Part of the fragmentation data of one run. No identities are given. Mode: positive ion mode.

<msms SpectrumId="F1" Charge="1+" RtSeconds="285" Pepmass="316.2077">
<Mz>102.065 117.114 123.093 133.013 170.111 175.903 178.111 188.791 199.251 200.083 210.131 215.987 246.119 253.067 253.956 255.134 256.195 257.024 270.181 271.012 272.025 281.109 284.126 288.201 298.202 299.221 308.291</Mz>
<relInt>999 45 257 34 47 36 42 33 33 49 32 131 46 93 31 191 39 126 95 76 89 76 37 81 199 186 56</relInt>
</msms>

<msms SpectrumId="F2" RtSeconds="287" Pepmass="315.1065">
<Mz>91.053 111.856 117.068 146.009 168.986 187.072 187.108 198.113 229.976 269.185 292.936 297.181</Mz>
<relInt>83 50 999 65 50 82 138 52 58 103 75 67</relInt>
</msms>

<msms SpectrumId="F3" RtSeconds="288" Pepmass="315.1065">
<Mz>81.049 86.050 116.996 117.990 130.084 133.108 157.180 187.049 193.124 195.082 207.113 211.182 213.184 225.207 237.186 239.198 241.069 247.094 251.253 252.970 255.170 257.252 257.937 277.137 279.143 283.131 297.129 298.371</Mz>
<relInt>36 52 677 46 49 37 53 140 93 131 106 39 54 58 97 113 160 114 69 120 251 100 62 54 85 323 999 184</relInt>
</msms>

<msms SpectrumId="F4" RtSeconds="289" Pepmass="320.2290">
<Mz>114.090 124.074 127.085 133.063 152.105 179.068 238.152 250.151 292.150 320.229</Mz>
<relInt>42 329 67 430 72 330 44 999 446 501</relInt>
</msms>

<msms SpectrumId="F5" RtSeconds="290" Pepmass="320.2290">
<Mz>114.154 133.016 179.017 238.102 250.113 292.230 302.165 303.181</Mz>
<relInt>30 165 379 46 999 397 47 44</relInt>
</msms>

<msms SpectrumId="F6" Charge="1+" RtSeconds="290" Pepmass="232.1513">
<Mz>101.000 107.069 143.104 146.990 170.115 173.096 174.126 181.796 193.020 200.104 204.951 207.831 214.177</Mz>
<relInt>62 995 109 66 999 145 495 67 143 123 61 67 736</relInt>
</msms>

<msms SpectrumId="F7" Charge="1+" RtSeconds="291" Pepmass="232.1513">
<Mz>107.041 170.113 174.165 214.198 215.066</Mz>
<relInt>999 331 46 136 114</relInt>
</msms>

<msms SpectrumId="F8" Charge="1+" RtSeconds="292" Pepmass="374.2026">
<Mz>286.078 304.015 356.164 357.116</Mz>
<relInt>212 650 999 153</relInt>
</msms>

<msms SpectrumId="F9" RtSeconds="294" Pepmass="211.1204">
<Mz>70.925 147.105 149.054 151.063 153.048 165.173 169.047 169.945 175.163 179.164 183.167 193.132</Mz>
<relInt>31 45 151 121 47 95 35 49 41 66 54 999</relInt>
</msms>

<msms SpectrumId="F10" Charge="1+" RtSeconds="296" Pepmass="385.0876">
<Mz>129.075 141.027 143.015 181.213 183.095 207.069 208.252 227.155 241.156 253.226 255.107 266.252 267.166 270.231 285.211 297.336 299.111 309.027 311.227 323.193 325.031 327.183 341.030 342.208 357.265 357.982 367.182 368.207</Mz>
<relInt>73 57 76 59 109 100 55 62 155 73 130 69 65 107 58 60 66 66 160 117 167 322 84 76 78 100 999 182</relInt>
</msms>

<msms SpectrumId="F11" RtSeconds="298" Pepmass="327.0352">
<Mz>98.983 133.084 165.028 174.990 250.997 280.808 290.804 303.823 313.819 318.852 327.035</Mz>
<relInt>632 31 26 226 24 148 52 117 30 81 999</relInt>
</msms>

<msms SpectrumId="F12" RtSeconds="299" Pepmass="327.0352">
<Mz>174.969 177.130 187.949 250.934 267.143 269.199 282.903 296.004 299.151 309.069 310.206</Mz>
<relInt>62 44 30 999 63 113 44 56 49 213 65</relInt>
</msms>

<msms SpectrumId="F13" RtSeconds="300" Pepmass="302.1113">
<Mz>141.140 149.915 158.127 191.132 195.094 220.246 222.142 226.187 240.269 241.294 242.089 243.068 244.182 245.224 246.286 256.256 257.233 260.141 266.080 270.158 273.851 284.213 285.155</Mz>
<relInt>44 72 34 67 113 46 44 80 324 182 93 171 116 72 56 55 49 37 44 204 224 999 463</relInt>
</msms>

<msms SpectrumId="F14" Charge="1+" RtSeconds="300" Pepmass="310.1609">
<Mz>100.074 160.094 310.160</Mz>
<relInt>999 126 444</relInt>
</msms>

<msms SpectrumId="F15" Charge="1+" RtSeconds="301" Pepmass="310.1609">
<Mz>100.116 109.085 115.076 117.035 118.146 160.192 187.995 193.156 195.078 205.220 206.075 213.070 233.209 234.033 236.237 238.111 239.255 251.197 251.819 254.069 267.090 274.148 275.239 278.124 279.328 280.030 292.218 293.186</Mz>
<relInt>627 62 59 101 95 75 74 96 59 150 101 150 104 116 98 58 54 279 56 124 65 111 194 207 77 97 939 999</relInt>
</msms>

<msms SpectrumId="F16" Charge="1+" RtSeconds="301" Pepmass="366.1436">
<Mz>90.054 101.059 114.035 115.085 134.025 159.056 174.146 176.068 186.055 203.078 208.094 216.077 219.079 220.040 231.078 234.054 267.962 289.091 317.091 321.123 334.117 342.852 366.139</Mz>
<relInt>78 42 35 88 33 999 33 135 90 135 69 194 58 83 37 41 31 36 32 70 266 61 79</relInt>
</msms>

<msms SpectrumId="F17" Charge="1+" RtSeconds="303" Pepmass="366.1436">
<Mz>114.042 159.066 160.107 208.125 219.084 219.975 226.096 231.071 237.104 248.191 278.966 304.104 306.071 308.092 308.997 321.273 322.246 323.179 324.264 324.936 330.185 331.248 334.102 334.706 339.130 348.202 349.178 356.738</Mz>
<relInt>61 999 50 221 121 54 71 107 168 55 62 72 135 66 109 89 78 74 54 50 68 340 320 52 58 537 531 55</relInt>
</msms>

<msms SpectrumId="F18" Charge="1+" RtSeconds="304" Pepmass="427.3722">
<Mz>101.058 102.090 111.043 129.053 136.060 141.161 147.063 269.206 318.853</Mz>
<relInt>468 36 999 694 159 30 73 70 55</relInt>
</msms>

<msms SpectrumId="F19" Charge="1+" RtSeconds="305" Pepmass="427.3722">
<Mz>111.060 128.981 269.123 287.153 409.103 410.221</Mz>
<relInt>40 135 999 247 65 69</relInt>
</msms>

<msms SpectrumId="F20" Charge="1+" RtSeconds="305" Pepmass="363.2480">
<Mz>128.069 131.157 142.120 149.021 173.923 235.070 236.104 265.933 271.959 272.168 273.278 273.297 307.097 316.265 322.848 331.177 332.842 363.246</Mz>
<relInt>119 111 138 794 82 173 855 118 235 175 75 83 692 89 999 113 170 503</relInt>
</msms>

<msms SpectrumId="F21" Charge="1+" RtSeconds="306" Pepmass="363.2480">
<Mz>99.038 148.944 235.943 247.067 265.156 331.216 345.095 346.089</Mz>
<relInt>278 258 46 999 204 63 140 55</relInt>
</msms>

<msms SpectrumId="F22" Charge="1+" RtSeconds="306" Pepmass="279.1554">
<Mz>95.084 109.099 120.964 123.115 140.923 148.114 149.021 150.092 153.003 158.993 166.184 173.128 174.996 179.032 229.920 255.909 261.176 261.218</Mz>
<relInt>242 198 162 142 105 116 999 105 114 161 102 111 317 190 208 317 220 161</relInt>
</msms>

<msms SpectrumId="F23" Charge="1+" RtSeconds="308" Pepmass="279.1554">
<Mz>137.143 148.977 167.103 169.090 201.175 203.796 204.997 209.089 219.133 233.270 243.171 247.193 251.206 261.139 262.221</Mz>
<relInt>48 120 105 30 91 43 999 35 98 123 86 45 46 477 110</relInt>
</msms>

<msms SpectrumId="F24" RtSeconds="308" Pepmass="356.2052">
<Mz>100.111 250.151 267.964 274.127 286.128 298.842 316.854 326.849 356.205</Mz>
<relInt>21 640 139 41 659 20 356 79 999</relInt>
</msms>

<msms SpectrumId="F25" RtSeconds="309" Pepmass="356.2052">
<Mz>250.097 274.157 286.022 310.971 320.254 321.141 327.101 338.099 339.192</Mz>
<relInt>445 49 999 36 34 37 38 77 105</relInt>
</msms>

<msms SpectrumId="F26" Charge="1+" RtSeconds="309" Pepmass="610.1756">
<Mz>103.859 149.043 167.053 221.081 225.038 239.092 266.995 281.047 285.006 299.058 326.961 344.972 355.065 400.979 415.031 418.988</Mz>
<relInt>32 485 81 549 74 213 140 318 914 389 32 148 999 295 70 140</relInt>
</msms>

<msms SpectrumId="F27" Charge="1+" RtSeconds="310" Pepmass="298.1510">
<Mz>136.059 138.991 142.084 148.073 180.135 195.089 212.115 213.019 227.922 229.920 237.917 266.125 276.812 280.223 286.807 298.150</Mz>
<relInt>14 6 17 120 17 33 62 10 80 7 22 214 22 7 13 999</relInt>
</msms>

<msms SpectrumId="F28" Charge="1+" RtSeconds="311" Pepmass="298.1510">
<Mz>82.984 135.124 136.164 142.099 158.154 182.199 184.021 209.081 212.134 216.017 222.135 224.146 238.038 239.244 252.227 254.079 256.193 256.991 263.045 264.097 266.281 270.863 280.164 281.046 281.718 283.206</Mz>
<relInt>65 80 73 31 51 57 36 138 49 33 35 101 128 110 44 70 49 74 100 30 416 55 999 243 151 103</relInt>
</msms>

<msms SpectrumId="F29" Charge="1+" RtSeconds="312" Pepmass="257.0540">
<Mz>131.047 131.084 159.078 257.053</Mz>
<relInt>78 232 999 159</relInt>
</msms>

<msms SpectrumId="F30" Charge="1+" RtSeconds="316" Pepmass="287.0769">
<Mz>145.005 154.113 164.949 171.073 175.185 177.045 189.018 193.053 222.997 224.988 227.094 228.093 229.154 231.236 236.972 241.207 243.157 245.196 255.016 257.022 259.014 269.268 270.248</Mz>
<relInt>100 73 40 40 37 999 35 134 34 150 117 89 80 97 67 112 53 62 202 40 697 568 91</relInt>
</msms>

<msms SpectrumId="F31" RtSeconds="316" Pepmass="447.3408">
<Mz>138.991 149.021 179.032 213.000 316.850 318.851 328.847 356.896 358.893 389.773 406.783 407.783 417.780</Mz>
<relInt>60 147 132 42 40 162 46 124 403 60 44 999 200</relInt>
</msms>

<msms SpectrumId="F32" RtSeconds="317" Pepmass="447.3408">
<Mz>99.099 141.130 149.021 234.037 241.175 245.154 254.275 266.965 289.251 307.196 328.134 340.136 362.042 365.107 384.809 387.235 389.174 399.143 403.130 411.192 412.201 416.999 419.937 425.016 429.139 430.022 431.128 438.890</Mz>
<relInt>130 579 138 116 79 76 94 105 565 417 84 78 212 130 112 167 727 84 74 72 90 292 82 130 999 427 930 82</relInt>
</msms>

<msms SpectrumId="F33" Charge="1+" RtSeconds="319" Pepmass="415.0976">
<Mz>158.201 203.092 227.097 249.043 272.744 274.186 283.023 287.247 296.201 299.057 313.047 329.946 338.014 339.151 344.083 351.871 355.168 357.190 357.886 371.030 378.438 379.291 380.067 387.653 396.181 397.230 398.066 398.723</Mz>
<relInt>71 85 184 66 65 82 104 67 155 121 77 107 137 72 91 103 365 288 135 80 111 74 85 96 153 999 291 88</relInt>
</msms>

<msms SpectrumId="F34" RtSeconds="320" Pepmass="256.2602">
<Mz>98.086 131.083 159.023 196.975 199.975 209.984 220.127 221.162 224.138 238.172 239.120</Mz>
<relInt>369 115 999 54 36 58 65 54 118 273 319</relInt>
</msms>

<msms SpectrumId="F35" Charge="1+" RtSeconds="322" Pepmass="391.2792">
<Mz>113.149 148.945 166.964 261.113 279.073 373.196</Mz>
<relInt>289 833 151 220 999 49</relInt>
</msms>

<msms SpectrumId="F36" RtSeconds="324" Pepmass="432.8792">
<Mz>208.900 210.933 318.910 320.913 322.897 389.083 414.112 415.291</Mz>
<relInt>63 92 140 999 779 34 44 127</relInt>
</msms>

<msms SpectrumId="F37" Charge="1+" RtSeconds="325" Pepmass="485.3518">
<Mz>102.090 123.115 128.105 184.167 302.192 485.351</Mz>
<relInt>300 21 12 56 118 999</relInt>
</msms>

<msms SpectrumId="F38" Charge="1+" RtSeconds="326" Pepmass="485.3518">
<Mz>102.099 128.129 184.166 297.185 302.136 338.947 347.965 353.247 355.997 365.151 385.280 396.460 422.225 424.333 425.106 425.966 427.246 440.713 441.941 450.261 458.041 467.183 468.197 476.792</Mz>
<relInt>81 32 193 42 999 33 37 47 35 54 89 37 40 174 55 35 73 42 89 40 37 173 85 39</relInt>
</msms>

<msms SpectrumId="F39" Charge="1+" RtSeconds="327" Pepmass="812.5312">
<Mz>207.992 284.050 374.346 375.127 550.542 568.382 603.559 605.676 627.625 635.598 653.099 706.237 714.534 723.511 725.641 766.352 776.194 786.232 794.376 795.340 800.566</Mz>
<relInt>771 35 33 46 90 33 34 648 798 55 40 38 389 77 999 89 31 39 251 183 41</relInt>
</msms>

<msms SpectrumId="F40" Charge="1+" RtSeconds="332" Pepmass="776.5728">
<Mz>186.016 303.039 459.438 496.527 502.127 505.864 509.310 528.329 529.106 591.597 593.451 691.298 716.705 733.516 745.386 754.638 756.877 758.342 759.390</Mz>
<relInt>39 41 34 34 80 55 56 83 97 999 60 32 59 145 102 47 40 133 278</relInt>
</msms>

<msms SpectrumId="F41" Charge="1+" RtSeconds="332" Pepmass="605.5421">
<Mz>92.907 93.069 95.084 97.100 107.084 109.100 111.115 121.099 123.115 135.115 137.130 149.130 151.145 180.957 211.266 237.295 247.239 265.119 265.249 267.266 359.148 366.138 417.452 448.752 490.851 595.801 605.541</Mz>
<relInt>34 35 468 211 42 302 137 153 128 169 35 77 39 28 27 25 55 31 178 65 31 26 30 27 26 28 999</relInt>
</msms>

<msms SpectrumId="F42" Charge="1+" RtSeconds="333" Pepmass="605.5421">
<Mz>176.974 265.209 405.856 409.373 450.900 462.488 463.393 519.455 520.190 521.084 528.865 533.230 536.408 542.060 543.108 545.099 547.282 559.289 561.013 567.539 568.955 570.472 574.868 577.290 587.228 588.275 589.452 596.822</Mz>
<relInt>65 88 131 68 80 84 69 75 162 71 89 79 83 59 59 209 173 77 57 65 67 113 118 79 240 999 91 93</relInt>
</msms>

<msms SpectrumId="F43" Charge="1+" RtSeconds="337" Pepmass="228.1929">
<Mz>151.155 169.065 175.100 193.077 196.090 210.137 211.102</Mz>
<relInt>61 37 302 801 31 217 999</relInt>
</msms>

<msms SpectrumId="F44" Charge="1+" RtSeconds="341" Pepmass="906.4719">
<Mz>321.230 355.219 429.130 513.242 635.378 653.467 671.515 689.485 707.438 725.449 743.419 744.043 819.745 888.559</Mz>
<relInt>33 46 97 33 35 56 58 135 101 271 999 78 34 51</relInt>
</msms>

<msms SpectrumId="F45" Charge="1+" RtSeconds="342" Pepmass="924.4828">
<Mz>550.367 625.666 639.252 640.312 664.892 682.728 752.071 784.604 815.525 826.733 831.894 837.572 838.848 848.912 851.248 860.889 867.323 871.641 886.813 888.411 890.128 904.749 905.583 906.563 907.686 914.572 915.522 916.574</Mz>
<relInt>112 105 124 144 160 190 146 83 119 96 127 96 89 112 193 107 114 100 106 227 246 88 275 999 316 83 82 111</relInt>
</msms>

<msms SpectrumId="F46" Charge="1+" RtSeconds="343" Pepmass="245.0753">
<Mz>95.084 97.988 98.050 111.043 117.058 122.948 125.095 128.951 137.093 145.099 163.013 175.109 185.022 185.056 189.157 189.879 199.029 201.044 203.068 217.038 219.054 227.103 227.141 227.175 245.078</Mz>
<relInt>67 41 45 100 48 52 54 186 121 55 82 54 76 67 64 167 78 94 103 999 97 53 85 58 524</relInt>
</msms>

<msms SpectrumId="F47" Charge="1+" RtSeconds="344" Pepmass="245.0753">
<Mz>71.094 83.089 133.015 147.116 155.190 161.204 168.195 169.081 171.196 173.087 185.086 185.980 187.214 188.086 200.942 203.105 203.994 213.139 215.182 217.102 217.930 227.156 228.091 229.044</Mz>
<relInt>31 65 78 40 33 53 32 60 252 34 125 61 108 64 86 110 39 350 42 135 85 999 144 43</relInt>
</msms>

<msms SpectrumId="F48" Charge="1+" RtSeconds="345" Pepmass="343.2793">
<Mz>102.054 105.032 111.840 120.980 138.990 143.009 150.820 167.074 181.104 198.980 204.898 229.922 231.919 240.228 265.936 316.854 320.850 330.357 330.845</Mz>
<relInt>52 221 62 59 159 78 56 48 55 49 50 107 96 999 143 94 617 61 86</relInt>
</msms>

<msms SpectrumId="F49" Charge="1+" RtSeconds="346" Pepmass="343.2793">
<Mz>113.026 119.071 171.086 191.011 197.133 216.130 222.808 225.066 231.203 240.245 243.069 251.235 255.256 269.193 270.204 273.182 283.114 284.932 297.212 298.876 301.082 301.889 307.064 308.103 311.091 313.060 325.156 326.215</Mz>
<relInt>51 104 76 56 53 70 82 50 557 999 385 50 67 90 72 111 108 211 96 204 114 102 71 51 213 98 967 263</relInt>
</msms>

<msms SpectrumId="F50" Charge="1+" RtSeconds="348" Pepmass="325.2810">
<Mz>208.166 209.150 225.193 226.177 243.203 265.984 278.809 308.254 325.280</Mz>
<relInt>85 12 14 176 235 10 10 9 999</relInt>
</msms>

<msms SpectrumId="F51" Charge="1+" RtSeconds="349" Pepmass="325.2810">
<Mz>123.087 148.931 153.966 162.997 169.109 173.176 197.232 211.066 212.227 212.971 223.263 225.141 226.276 227.187 237.006 239.060 243.236 252.228 265.075 267.096 279.189 282.077 289.134 294.266 297.188 298.314 307.126 308.103</Mz>
<relInt>54 58 39 36 69 46 64 73 65 43 52 52 359 95 75 88 999 36 256 127 144 69 113 63 44 40 827 306</relInt>
</msms>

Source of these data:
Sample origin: Homo sapiens
Acquired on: LTQ Orbitrap Velos
Study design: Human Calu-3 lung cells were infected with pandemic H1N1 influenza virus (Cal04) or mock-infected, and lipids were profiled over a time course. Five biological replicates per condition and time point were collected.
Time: 12 h
Extract: MPLEx chloroform/methanol, organic phase (lipids)
Material: cultured lung cells, lipid extract
Strain: Calu-3
Method: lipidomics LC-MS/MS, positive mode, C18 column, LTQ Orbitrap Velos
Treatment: mock infection
Data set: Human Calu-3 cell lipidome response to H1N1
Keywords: omics, lipidomics, H7N9
